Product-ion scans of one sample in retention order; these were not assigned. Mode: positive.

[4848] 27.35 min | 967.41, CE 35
394.709:779
419.138:999
833.156:329
849.966:504
932.331:143
937.014:377

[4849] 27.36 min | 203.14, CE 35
132.027:999
156.981:572
184.986:523

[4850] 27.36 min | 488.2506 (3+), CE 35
401.353:67
424.346:42
431.695:801
458.234:49
458.852:42
469.697:78
479.950:112
560.930:156
639.559:60
647.185:999

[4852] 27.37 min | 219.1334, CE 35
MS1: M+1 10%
131.956:360
173.118:731
200.995:999

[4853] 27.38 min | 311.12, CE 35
136.050:50
164.993:206
182.060:999
274.758:48
293.187:55
294.172:66

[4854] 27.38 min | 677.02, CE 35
330.238:155
495.226:191
601.571:999
634.410:531
642.536:166
643.311:516
644.337:619
647.307:385
654.638:195
658.028:162

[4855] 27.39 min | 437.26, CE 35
219.159:739
290.238:345
322.182:466
325.734:293
391.991:514
405.993:467
419.160:669
425.121:956
427.373:776
428.459:999

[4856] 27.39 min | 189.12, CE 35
131.977:120
143.063:999
170.941:917

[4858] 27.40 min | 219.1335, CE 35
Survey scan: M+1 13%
132.019:343
173.020:653
201.002:999

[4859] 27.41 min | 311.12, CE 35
136.130:37
164.937:130
182.110:999
275.139:74
293.181:35
294.314:32

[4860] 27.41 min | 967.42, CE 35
774.927:999
777.832:159
885.713:840
902.735:303
940.284:94
944.303:140

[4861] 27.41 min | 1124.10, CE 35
442.259:440
789.767:618
991.208:999
992.199:823
1105.411:959

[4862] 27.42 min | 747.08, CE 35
279.204:231
296.883:354
443.219:386
454.207:248
466.463:999
494.818:470
600.493:231
643.237:229
683.694:482
728.453:263

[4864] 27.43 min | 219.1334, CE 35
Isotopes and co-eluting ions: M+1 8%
132.036:420
173.023:757
201.069:999

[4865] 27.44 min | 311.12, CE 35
135.976:58
165.019:216
182.084:999
274.937:57
293.178:40
294.176:94

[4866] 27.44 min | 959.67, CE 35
569.443:576
587.322:385
628.346:98
745.211:126
823.573:999
916.211:69

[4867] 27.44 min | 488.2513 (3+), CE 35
421.300:35
431.842:999
444.397:31
472.579:46
473.474:38
478.803:32
623.485:31
647.166:630
648.146:69
666.363:40

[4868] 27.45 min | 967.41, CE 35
520.407:210
550.815:73
626.584:100
734.972:999
886.321:72
903.471:772
930.903:213
936.893:494
949.308:107
949.944:418

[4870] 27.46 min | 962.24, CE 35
499.972:553
805.575:381
827.577:335
910.448:999

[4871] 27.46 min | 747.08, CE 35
394.189:162
485.371:229
529.362:181
583.510:461
619.013:999
642.465:294
649.575:378
679.400:94
687.663:274
729.023:143

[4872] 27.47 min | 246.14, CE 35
200.062:83
211.099:73
228.035:729
229.066:999

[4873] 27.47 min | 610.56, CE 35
458.511:370
532.524:462
561.272:469
577.198:562
577.869:603
592.420:999
593.067:648
595.236:399
598.667:516
601.503:775

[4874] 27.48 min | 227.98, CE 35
138.944:36
181.978:37
186.853:999
209.053:162
210.080:241
211.106:54

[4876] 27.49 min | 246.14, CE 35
200.174:92
211.099:87
228.005:719
229.078:999

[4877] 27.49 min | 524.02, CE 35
424.284:186
433.367:420
470.145:185
487.228:410
497.928:999
502.695:214
506.580:284
510.572:390
515.005:270
515.706:263

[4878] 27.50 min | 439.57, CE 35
135.871:95
358.154:133
400.727:171
411.701:112
418.854:159
421.962:299
427.851:999
428.823:233
430.262:433
433.858:215

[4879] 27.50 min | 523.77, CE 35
390.871:571
432.753:335
466.479:583
478.431:335
486.754:574
497.987:695
502.566:872
505.299:359
510.905:999
515.341:649

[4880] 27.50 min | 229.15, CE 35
116.028:999
153.954:41
156.095:35
183.098:158
187.080:45
199.059:40
219.903:177

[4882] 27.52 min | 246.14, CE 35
200.170:78
228.019:786
229.103:999

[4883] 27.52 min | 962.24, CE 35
365.411:363
404.438:111
582.431:83
763.649:284
814.585:999
833.533:174
938.542:238
944.766:151

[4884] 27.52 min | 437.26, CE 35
173.214:203
187.147:169
219.193:999
290.274:239
300.085:325
349.771:517
361.948:399
412.016:718
426.375:546
429.314:438

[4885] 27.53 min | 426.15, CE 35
182.051:35
199.236:36
217.034:142
245.084:999
311.196:37
360.386:51
372.728:52
373.656:53
382.432:41
408.164:434

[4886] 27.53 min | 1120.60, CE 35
621.001:999
1011.955:275

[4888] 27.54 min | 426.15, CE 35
182.092:108
217.057:126
245.037:999
311.306:92
339.397:47
379.066:51
384.065:48
390.198:75
396.987:127
408.273:393

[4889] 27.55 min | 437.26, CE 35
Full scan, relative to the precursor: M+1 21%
185.223:464
219.079:999
322.173:473
388.289:840
399.404:553
406.035:590
421.854:710
425.226:862
425.941:916
428.945:620

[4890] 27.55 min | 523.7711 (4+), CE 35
510.720:366
620.645:265
626.313:999
657.664:280
1924.859:559
1940.734:785
1956.426:350
1989.899:994
1994.105:339
1995.209:347

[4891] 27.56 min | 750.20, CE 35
310.345:950
432.849:396
530.229:512
634.775:447
655.747:391
699.162:727
705.633:999
723.774:897
727.674:916
740.815:596

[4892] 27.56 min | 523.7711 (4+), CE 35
390.390:341
626.386:999
657.639:337
1883.183:437
1942.524:661
1955.394:358
1967.533:444
1974.767:345
1989.250:395
1995.666:351

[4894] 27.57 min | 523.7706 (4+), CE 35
390.422:239
433.302:254
583.614:300
626.392:686
779.548:288
1938.661:787
1952.190:984
1975.195:999
1985.447:402
1995.375:399

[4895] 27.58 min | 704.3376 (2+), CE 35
577.326:212
583.356:188
592.323:187
626.918:167
635.922:117
644.907:134
686.527:999
831.519:409
957.672:149
1102.586:117

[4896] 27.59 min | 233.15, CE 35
132.039:140
187.129:486
191.775:71
215.019:999

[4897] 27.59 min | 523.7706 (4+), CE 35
510.342:239
622.238:223
626.180:318
1956.814:477
1965.537:394
1970.634:999
1975.332:224
1978.909:323
1988.107:682
1996.904:972

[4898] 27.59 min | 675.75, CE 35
440.466:294
442.153:420
460.202:355
538.859:745
575.107:532
588.511:470
638.434:775
655.183:387
657.302:999
666.629:689

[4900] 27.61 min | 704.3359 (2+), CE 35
522.600:200
583.747:480
592.362:384
627.223:326
636.197:227
670.658:323
686.535:999
734.742:429
795.022:221
831.302:492

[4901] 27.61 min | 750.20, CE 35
387.270:117
576.464:392
685.419:502
696.548:466
707.560:147
724.133:902
727.445:160
728.234:229
732.526:999
738.721:135

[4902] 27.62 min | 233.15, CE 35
73.927:43
132.025:145
187.131:658
191.871:70
215.046:999

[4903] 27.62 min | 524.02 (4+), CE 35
1963.277:672
1964.219:455
1969.052:487
1979.311:639
1981.453:672
1983.392:999
1984.118:470
1990.386:452
1992.179:214
1997.629:742

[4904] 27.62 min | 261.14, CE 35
243.133:999

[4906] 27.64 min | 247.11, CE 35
103.930:234
115.950:810
199.002:88
200.193:37
201.145:141
210.957:81
212.068:80
228.204:226
229.058:999
230.130:791

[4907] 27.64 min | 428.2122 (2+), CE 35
340.070:412
385.138:987
399.056:558
410.089:252
419.141:999
420.372:380
453.214:863
473.443:246
498.311:515
519.654:430

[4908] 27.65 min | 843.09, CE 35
537.516:122
558.927:672
589.525:550
655.090:708
800.551:221
807.108:999
826.149:828

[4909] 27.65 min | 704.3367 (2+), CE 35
553.793:329
587.307:284
592.356:335
593.003:351
622.752:365
645.053:494
646.841:362
686.713:999
693.672:372
831.416:342

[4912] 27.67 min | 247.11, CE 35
103.958:146
115.979:765
131.851:77
181.059:40
199.045:60
200.979:177
210.897:105
212.110:48
229.023:873
229.980:999

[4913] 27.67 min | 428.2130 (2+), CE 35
340.180:366
369.179:257
385.299:999
399.239:830
410.315:548
419.343:875
436.337:214
453.105:779
476.452:255
498.434:514

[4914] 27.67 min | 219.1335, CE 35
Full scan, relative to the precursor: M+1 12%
90.002:70
131.964:92
133.091:90
173.071:57
174.103:325
184.035:138
202.026:999

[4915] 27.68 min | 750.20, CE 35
635.457:334
729.979:999

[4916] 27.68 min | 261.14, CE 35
243.070:999
253.228:38

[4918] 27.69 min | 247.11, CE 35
103.995:140
115.906:689
182.097:39
199.141:54
201.140:152
210.826:103
212.038:62
228.124:92
229.118:999
230.017:693

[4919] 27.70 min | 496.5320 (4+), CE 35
419.113:999
712.515:245
1841.971:215
1921.981:458
1941.985:316
1951.535:541
1952.238:604
1957.512:461
1961.589:238
1967.970:229

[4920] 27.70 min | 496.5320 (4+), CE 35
419.080:674
488.089:321
712.583:208
1864.195:240
1925.752:596
1932.206:220
1950.503:268
1972.166:423
1977.180:421
1985.876:999

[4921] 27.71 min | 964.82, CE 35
578.622:999
634.704:352
638.197:152
775.332:291
903.742:318
927.980:761
946.944:413

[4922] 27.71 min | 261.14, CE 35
243.120:999

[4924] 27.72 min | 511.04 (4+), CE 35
438.058:999
443.798:187
502.359:173
601.252:183
712.416:289
1972.157:320
1973.235:182
1993.991:522
1995.971:159
1997.233:172

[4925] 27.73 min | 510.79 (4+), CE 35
437.980:999
443.906:281
712.464:339
1853.579:245
1922.332:597
1962.516:344
1975.326:806
1982.144:254
1993.998:250
1994.902:268

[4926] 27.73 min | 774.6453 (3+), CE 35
1879.219:544
1892.451:233
1909.331:314
1978.947:603
1979.783:679
1981.489:999
1982.846:234
1990.097:245
1994.198:242
1996.514:358

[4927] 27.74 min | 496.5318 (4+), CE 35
419.067:999
488.046:136
712.452:243
1882.457:981
1897.395:199
1898.543:143
1960.400:570
1966.611:153
1981.098:411
1982.834:500

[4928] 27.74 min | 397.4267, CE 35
339.074:889
384.643:308
385.881:999
390.386:798

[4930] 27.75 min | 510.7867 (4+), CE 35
438.001:449
712.519:125
1847.817:117
1867.458:77
1949.270:142
1968.993:171
1978.774:98
1980.960:999
1989.240:145
1990.249:183

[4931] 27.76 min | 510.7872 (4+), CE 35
438.077:999
496.360:184
502.468:186
601.063:208
712.481:308
1914.360:179
1961.033:225
1964.013:216
1969.377:230
1997.514:455

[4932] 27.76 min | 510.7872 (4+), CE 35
437.658:341
438.267:999
443.848:242
496.560:293
601.214:234
712.509:379
713.508:240
1922.327:229
1983.172:265
1991.479:273

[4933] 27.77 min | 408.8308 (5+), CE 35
358.090:453
397.257:238
401.947:434
474.461:395
478.804:286
482.314:275
516.005:999
1962.917:243
1969.101:218
1994.459:381

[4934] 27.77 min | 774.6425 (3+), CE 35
1924.767:244
1928.454:718
1948.428:281
1962.014:999
1970.290:480
1978.453:407
1984.730:448
1985.439:472
1988.791:608
1998.370:275

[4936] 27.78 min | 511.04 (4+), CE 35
438.085:999
712.414:339
1906.770:741
1944.658:353
1957.008:385
1959.249:304
1974.969:502
1992.946:346
1994.569:714
1998.659:466

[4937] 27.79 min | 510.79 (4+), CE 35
438.169:999
443.841:156
496.378:205
601.092:230
712.540:344
1855.179:215
1974.795:282
1983.756:426
1988.166:232
1995.463:389

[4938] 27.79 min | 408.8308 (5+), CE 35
358.157:415
401.879:320
474.384:516
478.890:292
516.056:807
1954.294:519
1970.379:300
1972.680:264
1985.072:283
1989.240:999

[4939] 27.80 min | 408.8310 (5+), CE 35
401.957:319
474.514:352
478.896:256
482.191:260
515.901:798
1956.248:242
1968.237:281
1968.886:260
1978.020:410
1992.245:999

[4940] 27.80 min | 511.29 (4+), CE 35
438.123:999
443.872:173
498.907:171
601.214:206
712.460:327
1921.918:211
1965.629:575
1983.481:221
1986.248:184
1989.822:180

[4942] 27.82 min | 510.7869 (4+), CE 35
438.093:999
443.979:123
586.072:108
601.682:100
712.496:212
1847.388:169
1921.739:168
1956.127:359
1979.756:348
1991.497:191

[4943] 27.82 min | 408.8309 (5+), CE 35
358.102:404
401.954:346
474.241:453
478.781:331
482.206:355
515.927:999
1923.633:181
1940.307:971
1942.189:204
1952.685:279

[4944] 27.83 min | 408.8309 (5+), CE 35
358.018:684
401.962:612
474.339:871
478.815:478
482.347:308
515.907:999
1955.489:644
1962.855:807
1987.175:358
1998.288:540

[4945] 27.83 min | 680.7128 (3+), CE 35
536.668:539
664.971:366
665.571:329
712.441:315
878.247:338
1938.256:266
1946.095:509
1980.157:999
1980.951:327
1987.650:373

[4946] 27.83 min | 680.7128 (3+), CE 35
536.656:717
665.212:999
712.420:320
878.081:257
878.888:298
1928.580:184
1934.970:270
1975.557:251
1983.638:352
1984.480:227

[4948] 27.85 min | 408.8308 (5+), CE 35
358.109:211
401.960:202
474.310:288
476.314:90
478.835:209
482.253:173
515.954:431
1967.204:108
1968.946:113
1981.010:999

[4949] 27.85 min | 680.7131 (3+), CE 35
665.299:210
1943.596:144
1946.369:175
1949.035:424
1950.391:152
1964.129:230
1988.317:200
1992.623:999
1995.181:210
1997.738:599

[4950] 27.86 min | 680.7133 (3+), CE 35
536.502:376
665.057:375
665.766:299
878.376:287
1954.643:330
1968.470:787
1974.622:999
1988.624:280
1990.196:264
1996.109:799

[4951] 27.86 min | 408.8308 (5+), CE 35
358.083:311
401.999:250
474.376:371
478.966:268
482.331:266
515.908:531
1985.480:209
1988.176:226
1995.083:201
1999.387:999

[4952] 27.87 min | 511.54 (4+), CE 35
438.060:999
443.722:169
496.340:185
502.227:151
536.652:171
712.443:279
1930.380:308
1932.818:318
1935.762:640
1985.910:422

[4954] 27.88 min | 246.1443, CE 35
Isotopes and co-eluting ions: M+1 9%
200.129:85
210.981:49
228.043:733
229.023:999

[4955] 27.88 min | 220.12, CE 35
174.125:59
184.005:251
202.024:999

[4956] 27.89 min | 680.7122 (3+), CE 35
665.319:717
1865.837:368
1898.823:907
1911.720:350
1948.406:330
1961.346:999
1970.808:326
1981.369:402
1990.568:587
1992.929:755

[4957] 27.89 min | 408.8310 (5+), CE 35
358.104:599
397.066:214
402.000:550
474.397:676
478.964:457
482.279:481
496.250:330
515.940:999
1958.009:410
1982.023:619

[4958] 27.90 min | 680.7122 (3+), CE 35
536.530:318
656.282:272
665.275:537
669.476:198
712.531:174
878.277:299
1928.853:156
1932.029:445
1938.538:999
1963.915:641

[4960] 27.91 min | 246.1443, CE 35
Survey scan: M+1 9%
200.091:95
211.020:75
228.009:805
229.003:999

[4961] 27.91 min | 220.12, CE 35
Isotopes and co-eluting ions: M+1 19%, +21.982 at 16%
89.986:165
173.985:51
184.010:255
202.035:999

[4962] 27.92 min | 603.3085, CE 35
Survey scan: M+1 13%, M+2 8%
274.249:78
361.343:999
498.334:348
516.483:138
525.842:64
555.316:51
578.097:46
579.989:53
583.168:39
585.513:179

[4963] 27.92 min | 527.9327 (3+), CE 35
458.101:194
459.883:68
460.719:65
484.483:56
490.538:999
587.040:76
642.141:67
651.239:74
686.538:313
734.935:143

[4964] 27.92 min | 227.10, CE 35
116.008:205
180.978:150
209.035:999

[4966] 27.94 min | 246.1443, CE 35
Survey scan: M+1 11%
200.112:83
211.044:51
228.035:743
228.993:999

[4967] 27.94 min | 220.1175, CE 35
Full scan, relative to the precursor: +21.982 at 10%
89.940:178
173.945:75
184.110:215
202.026:999

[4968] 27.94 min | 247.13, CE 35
115.963:100
182.878:44
201.007:262
210.853:181
212.034:69
228.997:999
230.094:447

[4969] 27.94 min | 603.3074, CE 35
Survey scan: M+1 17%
239.236:72
274.083:86
350.415:53
361.287:999
498.423:239
516.439:396
568.460:71
579.022:93
585.391:408
590.858:53

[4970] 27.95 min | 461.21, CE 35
242.104:999
371.023:109
441.876:136
443.113:217
447.130:162
448.038:135
449.378:120
450.258:206
452.167:453
454.993:107

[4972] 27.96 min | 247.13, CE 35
116.039:63
131.905:34
182.990:41
201.129:318
210.878:163
212.032:86
228.950:999
230.080:364

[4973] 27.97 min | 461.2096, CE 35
242.190:999
407.909:106
423.721:160
432.963:73
447.743:65
449.920:79
451.931:353
452.952:286
453.814:66
454.670:63

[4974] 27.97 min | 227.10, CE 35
115.920:145
181.049:138
209.009:999

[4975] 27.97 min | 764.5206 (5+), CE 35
1789.883:406
1906.040:518
1967.007:579
1972.378:622
1973.133:819
1973.861:402
1977.786:999
1980.786:732
1995.918:801
1998.707:392

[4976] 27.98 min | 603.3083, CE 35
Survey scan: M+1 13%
239.176:129
274.220:111
342.062:119
343.269:81
350.133:85
361.264:999
498.423:255
516.346:302
535.089:119
585.379:283

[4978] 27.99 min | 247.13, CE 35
115.946:64
182.868:53
201.109:347
210.840:222
211.976:67
229.016:999
230.098:285

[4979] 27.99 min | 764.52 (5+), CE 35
705.509:195
748.190:495
789.126:783
864.258:186
917.634:287
1934.496:187
1944.983:249
1956.945:999
1972.109:599
1995.742:297

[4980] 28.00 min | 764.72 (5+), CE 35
789.264:191
1953.214:109
1961.842:999
1964.995:170
1970.358:114
1972.687:201
1978.007:175
1983.439:327
1990.810:132
1992.947:198

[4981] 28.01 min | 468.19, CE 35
242.119:999
249.051:38
456.266:54
459.057:137

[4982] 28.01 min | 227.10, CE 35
116.011:185
181.020:126
209.059:999

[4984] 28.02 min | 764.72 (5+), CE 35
748.232:524
788.932:452
789.728:349
853.120:263
917.770:198
928.689:239
1832.599:425
1881.754:169
1955.264:568
1987.613:999

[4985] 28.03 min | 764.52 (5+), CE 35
748.223:398
789.115:849
853.240:207
1888.759:183
1959.832:194
1967.112:181
1970.800:999
1981.969:323
1993.435:229
1998.905:347

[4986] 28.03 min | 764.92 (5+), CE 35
662.631:264
705.547:383
748.430:678
789.240:999
852.950:235
917.639:293
1880.528:212
1986.564:212
1993.012:341
1998.130:267

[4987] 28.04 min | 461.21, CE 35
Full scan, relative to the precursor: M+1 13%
242.093:999
432.367:204
433.383:77
438.754:105
439.471:97
443.323:263
447.533:115
450.812:90
452.365:419
453.330:81

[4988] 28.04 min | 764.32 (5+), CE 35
705.509:231
748.111:634
789.050:999
917.456:193
993.129:263
1966.447:196
1986.588:291
1988.067:572
1995.292:351
1999.344:289

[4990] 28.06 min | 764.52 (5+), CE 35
662.604:192
705.555:489
748.357:744
789.130:999
852.975:236
917.498:262
928.715:303
1867.594:636
1935.906:221
1997.472:254

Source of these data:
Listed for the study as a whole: food metagenome, blank sample
Acquired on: LTQ-FT (Thermo Fisher Scientific)
Sample: organism: food metagenome; food: Pork hum
Title: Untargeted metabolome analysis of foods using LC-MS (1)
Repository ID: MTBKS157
